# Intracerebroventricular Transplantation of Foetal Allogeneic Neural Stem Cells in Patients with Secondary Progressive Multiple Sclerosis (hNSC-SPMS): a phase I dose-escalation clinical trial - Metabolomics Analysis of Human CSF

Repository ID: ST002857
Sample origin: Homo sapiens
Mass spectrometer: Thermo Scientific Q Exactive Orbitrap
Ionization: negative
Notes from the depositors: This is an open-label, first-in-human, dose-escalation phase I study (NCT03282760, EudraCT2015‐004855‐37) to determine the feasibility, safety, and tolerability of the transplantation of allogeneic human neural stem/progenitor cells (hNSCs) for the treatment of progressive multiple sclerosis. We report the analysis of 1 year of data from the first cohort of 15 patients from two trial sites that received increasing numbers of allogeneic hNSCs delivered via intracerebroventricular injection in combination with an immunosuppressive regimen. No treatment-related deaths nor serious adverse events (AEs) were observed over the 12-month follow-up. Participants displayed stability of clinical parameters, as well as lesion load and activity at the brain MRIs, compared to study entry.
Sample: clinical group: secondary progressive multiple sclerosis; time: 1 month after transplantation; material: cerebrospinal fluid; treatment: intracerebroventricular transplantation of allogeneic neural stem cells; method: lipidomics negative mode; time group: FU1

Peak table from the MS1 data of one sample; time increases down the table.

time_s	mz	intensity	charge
38	154.106	1.1e4	-
38	285.136	1.0e4	-
38	447.083	8.2e3	-
38	228.114	1.2e4	-
39	168.113	1.9e4	-
39	288.182	1.2e4	-
39	218.104	1.0e4	-
39	242.105	8.2e3	-
39	226.108	7.5e3	-
39	212.093	6.9e3	-
39	294.146	1.1e4	-
39	324.193	8.2e3	-
40	251.115	8.4e3	-
40	127.087	4.2e4	-
40	208.098	8.5e3	-
40	213.078	8.5e3	-
40	270.216	8.2e3	-
41	288.147	9.8e3	-
41	447.083	8.7e3	-
41	281.249	8.2e3	-
41	223.376	1.5e4	-
41	144.102	1.1e4	-
41	170.072	9.7e3	-
41	210.088	9.2e3	-
41	201.124	9.0e3	-
41	136.039	8.4e3	-
41	156.077	7.7e3	-
42	183.113	9.6e4	-
42	214.145	1.5e4	-
42	188.092	8.1e3	-
42	142.040	1.0e4	-
42	215.140	9.9e3	-
42	298.177	9.2e3	-
42	190.062	9.1e3	-
42	135.044	8.2e3	-
42	175.050	8.1e3	-
43	400.999	9.2e3	-
43	146.035	7.9e3	-
44	159.893	5.6e4	-
44	154.098	2.8e4	-
44	257.141	1.0e4	-
44	227.041	9.4e3	-
44	181.061	7.8e3	-
44	182.101	7.6e3	-
44	209.104	1.2e4	-
44	595.122	1.0e4	-
44	244.155	1.0e4	-
44	247.145	8.1e3	-
44	372.066	8.0e3	-
44	231.114	7.4e3	-
44	138.055	3.1e4	-
44	200.093	9.7e3	-
44	133.076	8.1e3	-
44	277.156	7.6e3	-
45	212.104	3.0e4	-
45	274.131	8.8e3	-
46	169.061	1.5e4	-
46	198.077	9.8e3	-
46	216.089	9.6e3	-
46	441.018	9.0e3	-
46	186.077	9.0e3	-
46	146.035	9.0e3	-
46	299.151	8.9e3	-
46	192.958	8.5e3	-
46	190.985	8.3e3	-
46	202.939	8.1e3	-
46	307.178	8.0e3	-
46	172.051	7.9e3	-
46	172.062	7.4e3	-
46	137.071	1.1e5	-
46	150.066	1.1e5	-
46	197.093	3.7e4	-
46	282.146	1.2e4	-
46	262.120	1.1e4	-
46	271.167	9.3e3	-
46	229.156	8.5e3	-
47	198.059	6.8e4	1
47	204.940	9.3e3	-
47	207.077	9.2e3	-
47	160.892	5.8e4	-
47	242.221	1.3e4	-
47	302.162	9.6e3	-
47	151.070	9.1e3	-
47	256.866	7.0e3	-
48	223.108	2.1e4	-
48	240.064	2.0e4	-
48	230.104	1.3e4	-
48	253.120	1.2e4	-
48	244.109	1.0e4	-
48	158.035	9.9e3	-
48	183.067	8.3e3	-
48	317.162	8.1e3	-
48	285.136	7.8e3	-
48	293.176	7.3e3	-
48	212.075	9.6e3	-
48	230.093	9.5e3	-
48	177.086	8.8e3	-
48	246.136	8.7e3	-
49	281.249	8.5e3	-
49	183.102	8.2e3	-
49	164.895	3.4e4	-
49	158.892	3.3e4	-
49	159.067	2.5e4	-
49	447.083	9.4e3	-
49	172.087	8.1e3	-
50	161.893	3.3e4	-
50	237.871	1.2e4	-
50	210.088	1.1e4	-
50	237.044	1.0e4	-
50	207.077	8.5e3	-
50	162.893	8.0e4	-
50	303.147	1.1e4	-
50	165.077	1.1e4	-
50	374.045	8.5e3	-
50	156.894	4.7e4	-
50	195.139	1.0e4	-
50	288.147	9.5e3	-
50	165.085	9.4e3	-
50	189.066	9.1e3	-
50	156.077	8.2e3	-
50	308.198	8.0e3	-
50	129.055	6.9e3	-
51	161.082	1.0e4	-
51	251.115	9.5e3	-
51	149.071	9.7e4	-
51	187.108	1.0e4	-
52	214.108	1.1e4	-
52	242.151	9.7e3	-
52	158.035	9.0e3	-
52	319.178	8.8e3	-
52	133.051	8.2e3	-
53	219.088	1.0e4	-
53	256.866	8.4e3	-
53	285.136	8.0e3	-
53	301.060	7.5e3	-
53	242.104	1.0e4	-
53	271.228	7.5e3	-
53	327.193	1.2e4	-
53	149.060	7.9e3	-
53	204.124	7.7e3	-
53	168.085	6.9e3	-
54	164.082	1.1e5	-
54	192.114	5.0e4	-
54	177.077	3.9e4	-
54	203.904	1.1e4	-
54	215.140	8.8e3	-
54	230.093	7.3e3	-
54	241.119	1.3e4	-
54	271.167	9.8e3	-
54	298.177	9.6e3	-
54	231.114	8.5e3	-
54	265.131	7.6e3	-
55	139.050	1.6e4	-
55	195.077	1.4e4	-
55	206.906	1.2e4	-
55	290.151	1.1e4	-
55	201.124	1.1e4	-
55	229.119	9.3e3	-
55	261.145	8.6e3	-
55	163.050	9.0e3	-
55	204.903	2.7e4	-
55	200.173	7.6e3	-
56	293.176	1.5e4	-
56	237.144	9.2e3	-
56	251.115	9.1e3	-
56	284.170	7.5e3	-
56	181.061	7.0e3	-
56	232.155	8.7e3	-
56	218.104	8.3e3	-
57	240.871	1.6e4	-
57	183.067	9.0e3	-
57	288.147	8.1e3	-
57	303.146	7.1e3	-
57	225.135	6.6e3	-
57	294.146	9.6e3	-
58	164.090	8.6e3	-
58	522.083	7.9e3	-
58	320.198	1.2e4	-
58	189.124	1.1e4	-
58	230.130	9.0e3	-
58	223.376	8.7e3	-
58	183.102	8.6e3	-
58	201.323	8.4e3	-
59	288.182	9.3e3	-
59	210.088	9.5e3	-
59	133.051	9.4e3	-
59	265.167	9.2e3	-
59	319.178	8.9e3	-
59	190.062	8.8e3	-
59	318.995	8.8e3	-
59	242.105	6.2e3	-
60	191.101	1.1e4	-
60	146.024	9.3e3	-
60	299.151	8.1e3	-
60	150.074	8.0e3	-
60	222.088	7.8e3	-
60	195.138	1.5e4	-
60	447.083	9.6e3	-
60	226.120	1.9e4	-
60	201.124	8.2e3	-
61	186.078	8.0e3	-
61	203.082	7.9e3	-
61	255.055	1.6e4	-
61	375.025	1.4e4	-
61	200.903	1.0e4	-
61	189.007	9.0e3	-
61	228.114	8.0e3	-
62	377.058	2.3e4	-
62	223.133	2.2e4	-
62	399.040	1.2e4	-
62	239.129	1.2e4	-
62	226.181	9.0e3	-
62	244.998	8.7e3	-
62	282.183	1.1e4	-
62	179.071	8.6e3	-
63	320.033	1.0e4	-
63	279.147	8.9e3	-
63	441.018	7.1e3	-
64	194.981	1.0e4	-
64	165.077	7.6e3	-
64	189.979	1.3e4	-
64	212.075	1.0e4	-
65	173.118	9.9e3	-
65	207.077	6.7e3	-
65	148.076	3.6e4	-
65	208.950	1.6e4	-
65	234.872	1.3e4	-
65	271.941	7.8e3	-
65	275.114	3.4e4	-
65	235.145	2.1e4	-
65	267.172	2.0e4	-
65	446.085	1.9e4	-
65	400.998	1.3e4	-
65	399.980	1.2e4	-
65	129.055	8.5e3	-
66	157.122	9.8e4	-
66	146.965	4.6e4	-
66	172.097	3.7e4	-
66	177.967	1.2e4	-
66	238.673	9.9e4	-
66	158.975	7.1e4	-
66	151.087	6.2e4	-
66	223.678	4.4e4	-
66	235.978	2.7e4	-
66	227.165	2.6e4	-
66	144.066	2.4e4	-
66	202.903	2.3e4	-
66	160.935	1.8e4	-
66	159.975	1.7e4	-
66	146.081	1.7e4	-
67	143.045	7.7e4	-
67	222.936	7.3e4	-
67	204.026	3.9e4	-
67	507.121	2.8e4	-
67	238.957	2.8e4	-
67	264.172	2.1e4	-
67	400.945	1.9e4	-
67	171.019	1.7e4	-
67	308.162	1.7e4	-
67	398.944	1.6e4	-
67	466.112	1.5e4	-
67	160.097	1.4e4	-
67	187.108	1.4e4	-
67	142.050	1.2e4	-
67	134.060	1.1e4	-
67	261.042	8.7e4	-
67	169.097	6.5e4	-
67	322.051	4.8e4	-
67	262.156	4.5e4	-
67	261.136	3.4e4	-
67	274.156	2.3e4	-
67	198.905	1.7e4	-
67	200.129	1.3e4	-
67	321.062	1.1e5	1
67	323.047	5.2e4	-
67	174.992	5.1e4	-
67	194.905	3.6e4	-
67	165.102	3.1e4	-
67	199.108	2.3e4	-
67	192.981	2.2e4	-
67	154.050	2.0e4	-
67	157.061	1.9e4	-
67	322.177	1.9e4	-
67	140.082	1.7e4	-
67	422.851	1.6e4	-
67	202.108	1.5e4	-
67	134.071	1.4e4	-
67	135.044	1.3e4	-
67	159.032	9.7e3	-
68	223.120	8.3e4	-
68	146.965	6.3e4	-
68	255.135	3.4e4	-
68	214.144	2.3e4	-
68	299.051	1.9e4	-
68	191.118	1.9e4	-
68	310.177	1.7e4	-
68	240.870	1.7e4	-
68	137.071	1.1e5	-
68	224.140	4.4e4	-
68	228.124	2.8e4	-
68	239.163	2.6e4	-
68	224.128	2.1e4	-
68	156.066	2.0e4	-
68	185.082	1.3e4	-
68	149.060	1.0e4	-
69	157.086	3.9e4	-
69	521.082	2.8e4	-
69	219.007	2.3e4	-
69	195.077	1.9e4	-
69	194.081	1.6e4	-
69	158.126	1.6e4	-
69	151.060	1.3e4	-
69	129.091	1.0e4	-
69	222.684	1.1e5	-
69	377.985	2.5e4	-
69	235.144	2.4e4	-
69	206.906	1.5e4	-
69	139.087	3.9e4	-
69	209.093	2.6e4	-
69	235.120	2.5e4	-
69	216.123	2.2e4	-
69	200.082	1.9e4	-
69	231.134	1.9e4	-
69	166.061	1.6e4	-
69	171.077	1.5e4	-
69	142.086	1.5e4	-
69	182.118	1.4e4	-
69	198.905	1.4e4	-
69	189.124	1.3e4	-
69	148.087	1.3e4	-
69	187.097	1.0e4	-
69	151.069	8.7e3	-
70	181.098	8.3e4	-
70	195.113	7.0e4	-
70	157.035	5.0e4	-
70	158.938	4.7e4	-
70	183.077	2.3e4	-
70	198.124	1.7e4	-
70	177.967	1.6e4	-
70	183.138	1.5e4	-
70	176.959	1.5e4	-
70	200.173	1.4e4	-
70	203.904	1.3e4	-
70	139.075	1.1e4	-
70	211.145	4.3e4	-
70	143.070	2.9e4	-
70	286.166	2.7e4	-
70	594.123	2.3e4	-
70	226.144	2.2e4	-
70	238.120	2.2e4	-
70	266.151	2.1e4	-
70	278.151	1.8e4	-
70	145.051	1.6e4	-
70	179.118	1.5e4	-
70	189.006	1.5e4	-
70	158.035	1.4e4	-
70	154.061	1.4e4	-
71	159.014	3.7e4	-
71	236.104	2.4e4	-
71	301.144	1.3e4	-
71	136.076	7.2e3	-
71	137.071	1.0e5	-
71	253.217	2.3e4	-
71	166.993	2.2e4	-
71	212.075	2.1e4	-
71	192.980	1.8e4	-
71	167.070	9.6e3	-
71	301.006	3.6e4	-
71	263.152	2.3e4	-
71	201.904	1.9e4	-
71	178.061	1.2e4	-
71	184.108	1.2e4	-
71	176.980	1.1e4	-
71	149.060	1.1e4	-
72	222.683	1.2e5	-
72	146.965	5.8e4	-
72	253.155	2.0e4	-
72	225.160	1.9e4	-
72	279.172	1.6e4	-
72	223.681	1.5e4	-
72	268.167	1.5e4	-
72	281.249	1.4e4	-
72	259.119	1.2e4	-
72	174.954	1.0e4	-
72	146.024	7.6e3	-
72	447.082	1.8e4	-
72	168.002	1.5e4	-
72	214.189	1.5e4	-
72	290.152	1.3e4	-
72	203.059	1.2e4	-
73	236.977	6.4e4	-
73	197.129	4.3e4	-
73	218.999	1.6e4	-
73	466.111	1.4e4	-
73	183.102	1.2e4	-
73	129.054	1.2e4	-
73	184.117	1.1e4	-
73	389.291	1.0e4	-
73	149.071	7.8e4	-
73	185.129	1.3e4	-
